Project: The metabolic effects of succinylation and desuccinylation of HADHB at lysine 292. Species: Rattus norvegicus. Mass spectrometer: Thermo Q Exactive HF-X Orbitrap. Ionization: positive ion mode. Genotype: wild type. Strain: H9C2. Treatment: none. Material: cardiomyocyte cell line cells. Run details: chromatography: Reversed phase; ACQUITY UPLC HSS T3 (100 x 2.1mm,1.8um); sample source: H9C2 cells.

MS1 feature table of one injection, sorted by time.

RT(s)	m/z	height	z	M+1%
397	389.344	1.0e7	1	22
397	689.562	9.3e6	-	-
397	716.566	6.4e6	-	-
397	704.525	6.3e6	1	41
397	729.589	6.1e6	-	-
397	386.329	5.1e6	-	-
397	676.540	3.7e6	-	-
397	832.578	3.3e6	-	-
397	742.576	2.8e6	-	-
397	194.154	2.4e6	-	-
397	727.547	2.2e6	-	-
397	270.279	2.0e6	-	-
397	177.127	2.0e6	-	-
397	125.570	1.9e6	-	-
397	335.278	1.7e6	-	-
397	564.279	1.7e6	-	-
397	78.503	1.6e6	-	-
397	81.617	1.5e6	-	-
397	81.620	1.3e6	-	-
397	81.507	1.1e6	-	-
397	87.062	1.1e6	-	-
397	87.174	9.5e5	-	-
397	84.731	9.1e5	-	-
398	238.035	8.1e6	-	-
398	748.593	7.7e6	-	-
398	327.297	6.9e6	1	34
398	84.507	5.3e6	-	-
398	344.302	5.2e6	-	-
398	346.313	5.1e6	-	-
398	708.545	4.9e6	-	-
398	813.683	4.9e6	-	-
398	252.159	4.9e6	-	-
398	834.676	4.8e6	-	-
398	326.292	4.6e6	-	-
398	237.184	3.8e6	-	-
398	147.080	3.7e6	-	-
398	796.587	3.5e6	-	-
398	81.393	3.3e6	-	-
398	84.511	2.5e6	-	-
398	105.082	2.5e6	-	-
398	201.163	2.5e6	-	-
398	219.101	2.4e6	-	-
398	84.284	2.2e6	-	-
398	209.153	2.0e6	-	-
398	105.087	1.9e6	-	-
398	84.622	1.8e6	-	-
398	550.389	1.7e6	-	-
398	175.890	1.7e6	-	-
398	791.567	1.6e6	-	-
398	190.150	1.5e6	-	-
398	87.510	1.5e6	-	-
398	125.000	1.3e6	-	-
398	78.505	1.3e6	-	-
398	89.841	1.2e6	-	-
399	792.591	9.8e6	-	-
399	768.579	8.7e6	1	40
399	702.552	7.1e6	-	-
399	775.606	5.6e6	-	-
399	460.361	4.9e6	-	-
399	78.173	3.7e6	-	-
399	181.122	2.9e6	-	-
399	874.690	2.6e6	-	-
399	84.619	2.6e6	-	-
399	87.398	2.3e6	-	-
399	459.271	2.3e6	-	-
399	721.601	2.3e6	-	-
399	418.327	2.2e6	-	-
399	838.632	2.0e6	-	-
399	81.396	2.0e6	-	-
399	190.141	1.8e6	-	-
399	104.112	1.7e6	-	-
399	86.951	1.7e6	-	-
399	97.409	1.6e6	-	-
399	183.134	1.5e6	-	-
399	84.395	1.4e6	-	-
399	194.118	1.3e6	-	-
399	175.897	1.3e6	-	-
399	82.951	1.1e6	-	-
399	83.392	9.8e5	-	-
399	701.564	9.4e6	-	-
399	717.592	8.7e6	-	-
399	461.368	5.0e6	-	-
399	89.071	4.8e6	-	-
399	424.342	3.6e6	-	-
399	566.321	3.3e6	-	-
399	811.678	2.9e6	-	-
399	462.371	2.7e6	-	-
399	136.081	2.2e6	-	-
399	436.280	2.1e6	-	-
399	78.285	1.8e6	-	-
399	97.298	1.6e6	-	-
399	84.287	1.5e6	-	-
399	715.573	1.4e6	-	-
399	786.688	1.4e6	-	-
400	767.579	6.7e6	-	-
400	374.363	6.0e6	-	-
400	690.557	5.4e6	-	-
400	437.345	2.7e6	-	-
400	416.316	1.9e6	-	-
400	81.505	1.7e6	-	-
400	224.063	1.7e6	-	-
400	820.613	1.7e6	-	-
400	87.401	1.6e6	-	-
400	761.672	1.6e6	-	-
400	86.953	1.5e6	-	-
400	87.622	1.3e6	-	-
400	145.101	1.1e6	-	-
400	109.586	1.1e6	-	-
401	719.585	9.9e6	-	-
401	223.064	8.6e6	-	-
401	675.541	6.3e6	-	-
401	297.083	6.2e6	-	-
401	836.616	6.0e6	1	51
401	745.604	5.7e6	-	-
401	387.291	5.6e6	-	-
401	754.533	4.7e6	-	-
401	835.604	4.0e6	-	-
401	770.596	3.7e6	-	-
401	558.433	3.5e6	-	-
401	478.327	1.5e6	-	-
402	339.337	6.7e6	1	27
402	721.560	4.5e6	-	-
402	241.227	4.3e6	-	-
402	199.148	4.1e6	-	-
402	510.391	3.7e6	-	-
402	692.564	3.2e6	-	-
402	294.207	1.7e6	-	-
402	306.264	7.4e6	1	25
402	289.237	6.8e6	-	-
402	355.246	4.9e6	-	-
402	424.282	3.6e6	-	-
402	691.557	2.3e6	-	-
402	133.101	2.3e6	-	-
402	391.312	1.8e6	-	-
402	833.585	1.8e6	-	-
402	127.112	1.6e6	-	-
402	175.148	1.6e6	-	-
403	377.290	4.7e6	-	-
403	482.368	4.5e6	-	-
403	399.270	3.5e6	-	-
403	313.274	3.4e6	-	-
403	228.268	3.2e6	-	-
403	280.264	2.1e6	-	-
403	149.096	1.4e6	-	-
404	270.314	7.5e6	-	-
404	327.215	6.9e6	-	-
404	233.153	4.4e6	-	-
404	387.213	3.5e6	-	-
404	431.239	3.5e6	-	-
404	311.219	2.5e6	-	-
404	78.176	2.1e6	-	-
404	466.292	2.0e6	-	-
405	459.293	6.5e6	-	-
405	602.445	5.9e6	-	-
405	299.218	4.9e6	-	-
405	127.123	1.8e6	-	-
405	407.386	5.4e6	-	-
405	359.218	5.3e6	-	-
405	151.097	3.5e6	-	-
406	475.322	8.8e6	-	-
406	447.270	6.7e6	-	-
406	195.123	5.6e6	-	-
406	209.139	4.6e6	-	-
406	548.509	4.6e6	-	-
406	453.343	4.1e6	-	-
406	286.311	2.6e6	-	-
406	131.629	2.2e6	-	-
407	101.088	7.7e6	-	-
407	101.093	6.1e6	-	-
407	928.877	4.5e6	1	77
407	410.346	3.7e6	-	-
407	491.300	3.5e6	-	-
407	522.504	3.2e6	-	-
407	255.232	3.1e6	-	-
407	705.519	3.0e6	-	-
407	356.352	2.7e6	-	-
408	504.306	6.2e6	-	-
408	321.171	8.7e6	-	-
408	145.065	6.0e6	-	-
408	124.087	2.9e6	-	-
408	405.489	1.8e6	-	-
409	403.278	6.5e6	-	-
409	425.342	4.6e6	-	-
409	124.082	3.5e6	-	-
410	518.323	8.5e6	-	-
411	804.551	2.2e6	-	-
411	754.535	2.8e6	-	-
412	271.226	4.0e6	-	-
412	252.051	3.6e6	-	-
412	111.020	2.1e6	-	-
412	137.046	2.0e6	-	-
412	87.398	1.8e6	-	-
412	87.401	1.3e6	-	-
412	703.632	1.0e6	-	-
413	415.268	7.8e6	-	-
413	309.206	5.0e6	-	-
413	794.611	4.9e6	-	-
413	530.322	4.7e6	-	-
413	346.222	3.0e6	-	-
413	759.634	1.5e6	-	-
414	371.239	7.5e6	1	22
414	161.096	6.1e6	-	-
414	204.139	6.0e6	-	-
414	322.257	5.9e6	-	-
414	305.232	5.4e6	-	-
414	790.623	2.6e6	-	-
414	327.215	2.1e6	-	-
414	127.123	2.0e6	-	-
414	431.239	1.7e6	-	-
414	727.548	1.6e6	-	-
414	833.585	1.5e6	-	-
414	130.065	1.2e6	-	-
414	119.086	1.1e6	-	-
414	796.587	2.6e6	-	-
414	742.576	1.9e6	-	-
414	837.617	1.8e6	-	-
414	128.143	1.6e6	-	-
414	101.071	1.0e6	-	-
415	747.575	7.7e6	-	-
415	768.579	5.9e6	1	46
415	407.387	5.2e6	-	-
415	764.557	3.3e6	1	57
415	813.618	2.5e6	-	-
415	120.102	2.0e6	-	-
415	332.332	2.0e6	-	-
415	258.243	1.8e6	-	-
415	190.050	1.8e6	-	-
415	755.538	1.7e6	-	-
416	312.325	7.5e6	-	-
416	745.593	3.7e6	-	-
416	459.291	3.0e6	-	-
416	326.343	2.7e6	-	-
416	242.284	2.1e6	-	-
416	84.286	1.4e6	-	-
416	81.505	1.3e6	-	-
416	78.503	1.2e6	-	-
416	87.510	1.0e6	-	-
417	105.111	3.6e6	-	-
417	510.354	3.5e6	-	-
418	549.337	9.4e6	-	-
418	130.086	7.5e6	-	-
418	283.175	7.2e6	-	-
418	121.098	3.0e6	-	-
419	83.818	8.2e6	-	-
419	83.821	7.7e6	-	-
419	94.824	5.8e6	-	-
419	229.216	4.6e6	-	-
419	110.338	3.4e6	-	-
419	375.234	3.3e6	-	-
420	469.393	5.9e6	-	-
420	94.827	4.7e6	-	-
420	100.323	4.3e6	-	-
420	353.282	3.9e6	-	-
420	110.342	3.5e6	-	-
420	110.087	9.6e6	-	-
420	110.091	8.3e6	-	-
420	100.319	5.9e6	-	-
420	381.340	4.9e6	-	-
420	111.326	4.5e6	-	-
420	99.335	4.2e6	-	-
420	273.242	3.6e6	-	-
422	177.112	7.6e6	-	-
422	88.074	7.4e6	-	-
422	88.078	7.1e6	-	-
422	99.331	4.4e6	-	-
422	747.573	3.6e6	-	-
423	425.368	8.8e6	-	-
423	512.415	5.2e6	-	-
423	146.117	6.1e6	-	-
423	464.314	4.6e6	-	-
423	488.360	3.2e6	-	-
424	338.340	6.3e6	-	-
424	184.073	2.0e6	-	-
425	750.545	4.9e6	-	-
425	707.546	4.1e6	-	-
425	756.553	2.5e6	-	-
425	280.249	2.4e6	-	-
425	373.295	2.4e6	-	-
425	402.259	2.3e6	-	-
426	718.584	6.0e6	-	-
426	789.623	4.6e6	-	-
426	752.559	3.8e6	-	-
426	772.586	3.6e6	-	-
426	720.552	2.8e6	-	-
426	88.325	1.7e6	-	-
426	310.285	1.4e6	-	-
426	811.604	2.7e6	-	-
426	426.358	2.2e6	-	-
427	780.554	2.3e6	-	-
427	716.561	1.7e6	-	-
427	84.508	1.4e6	-	-
428	83.061	1.0e7	-	-
428	114.066	2.9e6	-	-
428	812.609	2.5e6	-	-
428	86.097	2.4e6	-	-
428	101.071	2.0e6	-	-
429	806.577	4.9e6	1	50
429	763.605	1.5e6	-	-
429	108.081	1.3e6	-	-
429	349.295	3.1e6	-	-
429	371.277	2.1e6	-	-
429	322.295	1.3e6	-	-
429	482.369	1.2e6	-	-
430	651.412	4.7e6	-	-
430	336.310	3.9e6	-	-
430	695.430	2.2e6	-	-
431	607.382	8.4e6	1	35
431	722.508	6.9e6	1	39
431	592.410	6.1e6	1	31
431	481.373	5.1e6	-	-
431	570.460	2.6e6	-	-
431	948.715	2.4e6	-	-
431	525.402	2.4e6	-	-
431	351.323	1.7e6	-	-
431	556.440	1.4e6	-	-
431	727.463	1.4e6	-	-
431	135.603	1.4e6	-	-
432	393.320	1.0e7	1	24
432	437.345	1.0e7	1	22
432	526.432	4.7e6	-	-
432	482.405	4.6e6	-	-
432	431.277	3.9e6	-	-
432	683.431	3.5e6	1	53
432	438.377	2.5e6	-	-
432	124.597	2.2e6	-	-
432	113.591	1.9e6	-	-
432	699.404	1.9e6	-	-
432	113.595	1.2e6	-	-
432	477.304	9.2e5	-	-
432	639.407	8.1e6	1	29
432	567.328	7.5e6	1	29
432	611.354	5.5e6	1	43
432	419.276	3.7e6	-	-
432	655.382	3.5e6	-	-
432	529.373	2.6e6	-	-
432	397.297	1.8e6	-	-
432	118.065	1.2e6	-	-
432	904.697	9.3e5	-	-
432	337.314	8.1e5	-	-
433	523.300	6.4e6	1	29
433	441.324	5.6e6	1	29
433	485.346	4.4e6	-	-
433	479.277	3.5e6	1	31
433	486.386	3.5e6	-	-
433	530.410	2.2e6	-	-
433	574.429	1.6e6	-	-
433	397.290	1.6e6	-	-
433	121.065	1.3e6	-	-
433	577.389	1.2e6	-	-
433	435.251	9.9e5	-	-
434	616.464	9.6e5	-	-
434	284.295	7.8e5	-	-
435	904.683	9.3e5	-	-
435	620.584	8.5e5	-	-
435	503.378	6.1e6	-	-
435	417.378	1.2e6	-	-
436	419.260	2.1e6	-	-
437	86.097	2.9e6	-	-
438	746.567	2.0e6	-	-
438	834.593	9.3e5	-	-
438	763.596	8.5e5	-	-
439	734.561	3.9e6	-	-
439	472.360	1.0e6	-	-
439	394.317	1.0e6	-	-
439	486.380	9.9e5	-	-
439	604.443	9.7e5	-	-
439	766.577	8.8e5	-	-
440	776.566	4.1e6	1	42
440	516.392	2.1e6	-	-
440	820.601	1.9e6	1	42
440	753.481	1.8e6	-	-
440	560.415	1.7e6	-	-
440	419.277	8.8e5	-	-
440	716.554	7.8e5	-	-
441	693.475	5.7e6	1	31
441	709.449	4.0e6	1	36
441	737.497	2.2e6	-	-
441	649.451	9.8e6	1	33
441	665.420	5.4e6	1	38
442	621.398	8.3e6	1	36
442	628.501	1.3e6	1	40
442	570.458	1.2e6	-	-
442	139.107	9.8e5	-	-
443	540.449	5.2e6	1	23
443	495.386	3.1e6	-	-
443	584.475	3.0e6	1	30
443	526.430	1.9e6	-	-
443	539.417	1.4e6	-	-
443	128.101	1.3e6	-	-
443	128.106	9.6e5	-	-
444	117.094	7.9e5	-	-
444	451.365	6.8e6	1	20
444	496.420	4.9e6	1	32
444	336.311	2.8e6	1	22
444	341.265	2.5e6	1	21
444	319.284	2.3e6	1	21
444	357.239	1.0e6	-	-
445	401.263	5.9e6	1	21
445	452.396	5.4e6	1	27
445	408.368	3.0e6	1	24
